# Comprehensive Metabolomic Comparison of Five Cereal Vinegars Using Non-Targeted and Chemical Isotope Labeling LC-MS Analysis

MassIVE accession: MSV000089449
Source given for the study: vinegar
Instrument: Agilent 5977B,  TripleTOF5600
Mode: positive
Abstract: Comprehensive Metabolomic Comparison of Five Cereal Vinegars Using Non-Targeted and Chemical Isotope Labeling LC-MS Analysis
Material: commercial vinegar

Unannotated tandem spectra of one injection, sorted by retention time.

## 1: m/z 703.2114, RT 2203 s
372.0962 100
371.0977 91
356.0680 81
267.0019 72
430.0829 71
341.0220 61
446.1256 58
208.0407 51
355.0742 47
281.0555 46
268.0000 45
342.0270 44
668.1989 29
223.0631 29
224.0673 27
446.1025 24
445.1042 24
207.0264 20

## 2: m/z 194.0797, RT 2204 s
135.0425 100
107.0488 87
77.0401 39
151.0327 9
79.0583 9
51.0250 8
58.0665 5
58.0736 4
53.0384 1

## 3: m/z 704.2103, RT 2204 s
373.0981 100
343.0158 98
357.0705 88
267.0022 59
225.0586 31
355.0746 29
356.0635 24
208.0327 22
446.1247 22
430.0944 21
355.0599 20
324.9869 19
283.0566 17
269.0013 17
429.0867 16
73.0510 15
356.0512 15
342.0069 14

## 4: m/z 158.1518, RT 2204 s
142.0677 100
115.0520 90
143.0718 60
128.0512 57
141.0571 53
154.0633 28
91.0517 21
65.0359 18
57.9358 13
116.0740 12
98.0585 11
69.0686 9
56.0572 8
70.0671 7
63.0197 4

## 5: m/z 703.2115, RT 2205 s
341.0157 100
282.0558 67
355.0681 59
266.9982 38
356.0781 28
342.0329 28
445.1266 24
430.1016 24
281.0467 23
372.1064 22
267.9977 19
266.9847 19
224.0614 17
342.0112 17
223.0500 15
265.0256 15
371.1062 13
356.0551 13

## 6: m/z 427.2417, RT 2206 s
427.2385 100
301.1558 21
139.1127 19
185.1116 16
185.1198 5

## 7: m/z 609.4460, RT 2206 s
609.4436 100
341.2023 39
133.0954 7
437.2190 7
283.2737 5

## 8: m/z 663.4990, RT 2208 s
663.4967 100
495.2671 37
136.0615 21
607.3871 19
439.2059 19
551.3321 19
327.0880 14
383.1412 6
137.0655 6
439.1835 5
551.3134 5
607.3583 2
120.0423 1

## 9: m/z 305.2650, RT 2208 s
91.0517 100
58.0737 91
91.0573 86
213.2470 66
92.0543 50
212.2476 44
65.0388 12

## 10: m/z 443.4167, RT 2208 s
95.0878 100

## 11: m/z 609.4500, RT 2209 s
609.4523 100
355.0731 23
563.4763 12
266.9959 8
261.8931 4

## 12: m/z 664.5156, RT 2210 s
496.2644 100
664.5078 64
383.1396 35
495.2429 28
552.3249 28
608.3768 22
136.0602 21
439.2167 20
328.0868 19
439.1955 12
495.2685 11
608.3992 11
552.2980 8
495.2796 8
256.8124 8
440.2228 7
608.4213 6
137.0538 1

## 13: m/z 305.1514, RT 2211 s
213.2400 100
91.0542 39
91.0614 26
58.0672 21
92.0539 9

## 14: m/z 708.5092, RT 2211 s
663.4569 100
495.2647 89
607.3887 61
551.3269 39
663.4256 28
383.1384 23
607.4092 22
439.2051 20
551.3458 18
327.0808 9
439.1847 5
663.5172 4
607.3478 3

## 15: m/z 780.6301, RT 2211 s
780.6361 100
720.4897 6
132.1029 6
662.5179 4
546.6210 4
430.6840 1
254.8248 1
104.1055 1

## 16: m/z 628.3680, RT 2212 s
516.2496 100
404.1243 78
453.3580 54
404.1096 38
321.3119 34
134.0605 29
136.0331 22
95.0859 18

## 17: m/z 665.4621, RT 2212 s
553.3256 100
609.3871 83
497.2762 81
496.2782 71
665.4706 40
385.1437 32
609.4197 31
497.2329 20
552.3231 19
608.3790 18
384.1521 18
441.2050 15
609.3523 13
507.3557 12
441.2239 11
440.1898 11
329.0815 10
552.3038 9

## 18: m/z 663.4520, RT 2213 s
495.2589 100
663.4612 84
607.3942 74
439.2065 64
551.3319 59
327.0780 34
383.1403 13
136.0630 10
607.3531 7
383.1259 5
307.1015 3
607.4286 3
137.0647 1

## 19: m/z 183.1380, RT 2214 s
115.0551 100
168.0706 54
98.9852 37
142.0619 19
80.9740 14
56.9465 13
141.0587 13
181.0804 11
97.9678 11
89.0373 10
154.0656 7
140.0414 6
77.0414 5

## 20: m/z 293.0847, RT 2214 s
91.0564 100
201.0420 30
149.0256 21
101.0593 6
183.0304 4

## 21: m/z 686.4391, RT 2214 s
686.4344 100
431.0802 33
343.0205 16
342.0313 9
341.0144 8
341.0247 8
402.9701 6
355.0755 5
223.0780 5
429.0598 4
326.9829 4
283.0362 3
223.0707 3
281.0418 2
403.0008 1
221.0874 1

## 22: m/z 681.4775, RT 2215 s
664.4548 100
552.3348 65
608.4035 25
495.2775 22
496.2506 20
495.2503 20
496.2871 18
608.4167 15
327.0629 14
439.2016 13
327.0775 11
608.3548 10
327.0915 4

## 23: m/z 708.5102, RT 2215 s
663.4509 100
495.2651 54
708.5121 51
607.3909 47
551.3301 36
439.2058 19
607.3641 16
383.1342 8
327.0711 3
383.1526 2
327.0868 2
439.2346 2
605.4680 2
661.3379 1

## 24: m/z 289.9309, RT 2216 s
174.0140 100
88.0770 47
93.0723 24

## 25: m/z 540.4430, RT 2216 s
311.2930 100
256.2653 90
284.2941 61
283.2724 37
540.4467 33
507.1228 25
274.2786 23
210.0269 16
330.9734 15
283.2546 14
419.0439 11
133.0814 10
223.0801 8
70.0715 5

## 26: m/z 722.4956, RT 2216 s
722.4865 100
495.2552 11
562.5497 9
60.0836 3

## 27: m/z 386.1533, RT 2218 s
341.0872 100
341.1106 100
69.0705 22

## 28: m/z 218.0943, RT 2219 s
200.1274 100
84.0812 43
156.1035 17
182.1154 11
68.0563 8
55.0566 8
81.0424 6
136.1073 6
72.0896 6
57.0364 1
56.0495 1

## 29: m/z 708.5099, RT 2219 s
663.4511 100
607.3876 65
495.2640 64
551.3278 52
708.5085 50
439.2020 27
383.1394 13
327.0800 7
493.6872 2
605.4483 1
607.3209 1
251.0412 1

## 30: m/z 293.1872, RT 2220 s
91.0551 100
149.0202 36
201.0502 34
65.0354 10

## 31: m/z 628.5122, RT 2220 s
355.2170 100
628.5127 74
453.3608 63
404.1312 36
453.3398 25
95.0852 23
415.2579 12

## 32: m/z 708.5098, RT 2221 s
663.4519 100
495.2633 81
607.3904 62
708.5096 50
551.3275 43
439.1978 19
383.1384 13
327.0756 7

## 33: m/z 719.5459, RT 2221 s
674.4214 100
383.1300 75
439.2043 63
383.1521 38

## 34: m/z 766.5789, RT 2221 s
766.5840 100
102.1325 64
551.3359 46
665.4283 34
663.4421 34
258.8173 31
291.2399 22
198.8642 9

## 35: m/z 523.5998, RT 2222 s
523.5989 100
367.8100 11
441.8154 11
441.7953 5

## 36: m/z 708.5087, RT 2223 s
663.4493 100
495.2627 75
607.3894 68
708.5045 57
551.3262 54
439.2013 36
383.1418 13
327.0728 8
663.3815 2

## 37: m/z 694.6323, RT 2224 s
694.6271 100
311.2921 74
551.3044 71
607.4031 56
663.4423 42
327.0737 34
495.2586 28
495.2686 23
607.3715 19
309.2779 9
439.1809 5
91.0563 2

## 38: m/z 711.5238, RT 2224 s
666.4752 100
665.4754 50
610.3934 48
666.4344 38
497.2814 30
666.4556 23
442.1998 19
554.3541 14
497.2534 7

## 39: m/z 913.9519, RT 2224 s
784.8044 100
784.7743 85
740.8270 15

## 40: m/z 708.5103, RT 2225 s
663.4497 100
495.2639 76
607.3870 67
551.3257 57
708.5101 53
439.2011 34
383.1370 18
327.0786 9
661.3082 1

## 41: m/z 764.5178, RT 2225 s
102.1270 100
663.4481 47
663.4326 13
607.3846 9
101.0734 5
59.0620 2

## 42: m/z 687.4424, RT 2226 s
687.4410 100
341.0220 8
432.0947 8
524.4642 7
685.2616 6
431.0910 4
149.0621 3
343.0056 2
342.0209 2
222.0844 2

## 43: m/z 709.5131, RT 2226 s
664.4521 100
709.5071 54
608.3938 49
496.2669 45
552.3263 35
495.2520 19
440.2118 11
551.3244 10
439.2057 9
383.1380 8
495.2805 8
327.0753 6
663.4598 5
328.0888 4
607.3968 3
384.1378 3
663.4294 3
440.1885 3

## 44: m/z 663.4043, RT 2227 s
495.2653 100
607.3882 78
551.3260 69
439.2023 53
383.1421 26
327.0778 20
493.6772 2
251.0459 1

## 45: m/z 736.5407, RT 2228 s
736.5421 100
495.2465 38
607.4038 28
439.2096 21
495.2660 18
74.0974 14
663.4625 12
551.3264 11
663.4368 9
283.2583 8
663.4114 3

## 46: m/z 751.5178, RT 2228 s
607.3919 100
495.2654 89
663.4677 77
663.4143 70
88.0779 41
664.4714 34
551.3244 31
88.1124 15
327.0812 12

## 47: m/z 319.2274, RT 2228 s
203.0504 100
82.9482 16

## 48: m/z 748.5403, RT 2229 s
748.5482 100
86.0998 23
430.7054 13
551.3317 8
101.0642 5

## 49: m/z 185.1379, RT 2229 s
98.9630 100
57.9369 56
58.9473 27
114.9563 20
115.9640 16
84.9446 15
126.9688 14
130.9493 10
70.0724 4
139.9910 4
102.9332 3
99.9691 3
99.9783 3
143.0806 3

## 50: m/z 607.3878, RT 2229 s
495.2776 100
439.2093 98
327.0854 42
383.1566 20
551.3184 16
495.2508 15
57.0699 5

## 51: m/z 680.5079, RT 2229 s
663.4426 100
495.2638 49
607.3839 47
551.3290 22
439.2066 20
383.1465 17
551.3057 10
327.0835 6
495.2959 2

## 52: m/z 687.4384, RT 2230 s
687.4443 100
432.0722 8
432.0965 6
430.0724 5
223.0788 4
73.0495 3
341.0093 3
343.0077 2

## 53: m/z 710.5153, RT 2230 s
665.4597 100
710.5103 60
609.3935 41
552.3331 36
553.3398 35
497.2791 28
608.4128 19
496.2827 16
441.2104 16
497.2502 14
440.2191 13
496.2540 9
495.2762 9
609.3687 9
440.1888 8
553.3175 8
327.0815 7
665.4073 6

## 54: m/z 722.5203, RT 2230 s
663.4568 100
722.5128 93
607.4017 53
551.3432 30
495.2857 29
227.1989 26
89.0633 4
60.0870 3

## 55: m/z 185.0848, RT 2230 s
98.9634 100
57.9373 71
58.9460 26
114.9582 19
84.9484 14
143.9629 13
99.9710 13
126.9685 11
139.9906 11
168.0728 7
115.9636 6
143.0728 6
85.9417 6
116.9734 5
168.0859 5
73.9297 4
104.0548 2
74.9366 2

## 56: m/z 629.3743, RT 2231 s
517.2467 100
405.1302 95
404.1156 44
136.0377 23
404.1242 17
416.2511 6
134.0573 5

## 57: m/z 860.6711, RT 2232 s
860.6667 100
843.6437 15
385.3887 4
175.0890 3
133.0930 2
133.0813 2

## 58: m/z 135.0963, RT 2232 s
91.0524 100
65.0398 53
51.0271 19

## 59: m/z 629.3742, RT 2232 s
629.3753 100
404.1310 12
517.2469 11
405.1407 9
517.2758 5
135.0588 4
134.0565 4

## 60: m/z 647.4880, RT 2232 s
647.4361 100
647.4844 71
647.5250 42
647.4672 25

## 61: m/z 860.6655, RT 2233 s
860.6627 100
843.6241 6
89.0620 6
133.0840 5
843.6446 3
385.3724 2

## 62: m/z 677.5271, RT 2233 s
677.5245 100
435.2765 22
449.2740 12
675.3094 12
211.2016 10
198.8551 7
102.1267 2

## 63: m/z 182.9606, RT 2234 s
115.0543 100
80.9735 75
142.0679 28
98.9888 23
77.0371 21
89.0378 20
65.0406 15
96.9348 14
181.0836 13
56.9447 11
167.0556 6

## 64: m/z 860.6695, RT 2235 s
766.5435 100
133.0857 42

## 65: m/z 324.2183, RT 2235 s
279.0985 100
279.0763 36
201.0466 32
152.0761 8
128.0650 8
77.0386 3
80.9452 2

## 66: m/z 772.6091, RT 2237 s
772.6091 100
755.5606 26
89.0580 5
177.1053 4
221.0747 3
281.0411 3
256.8274 3
174.0124 2
341.3484 2

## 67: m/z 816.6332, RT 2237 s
799.6237 100

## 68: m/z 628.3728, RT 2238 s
628.3688 100
404.1222 17
516.2518 14
136.0384 5
516.2265 3
134.0635 1

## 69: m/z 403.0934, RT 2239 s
403.0877 100
185.0786 40
139.0015 25
111.0079 19
157.0154 19
385.0674 17
385.0900 13
367.0546 13
245.0731 13
295.1015 12
129.0239 10
68.9991 9
204.0444 9
129.0157 8
313.0883 7
174.0170 7
240.0814 6
65.0379 5

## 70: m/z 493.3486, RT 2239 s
493.3463 100
327.2518 58
349.2282 32
271.2471 15
491.7777 10
57.0725 10
270.2470 8
88.0215 6
327.2846 3
99.1130 2

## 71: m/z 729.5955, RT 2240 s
456.3256 100
565.5067 50
451.8267 44
712.5354 42
89.0560 20
133.0840 12
469.3458 11

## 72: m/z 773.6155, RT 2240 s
773.6206 100
756.5890 14
221.0822 11
756.5606 11
372.7431 10
436.6660 6
756.6402 6
614.7919 6
177.1140 4
281.0479 4
256.8202 4
133.0897 3
282.0483 3
222.0790 1
207.0242 1
198.8661 1
89.0540 1

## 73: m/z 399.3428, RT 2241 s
129.0530 100
175.0175 100
101.0598 99
399.3387 91
241.1168 53
111.0453 48
381.3149 44
80.9504 41
55.0559 17
149.1318 14

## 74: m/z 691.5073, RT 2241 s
691.5236 100
691.4767 21
691.3645 10
691.6177 8
691.5686 3
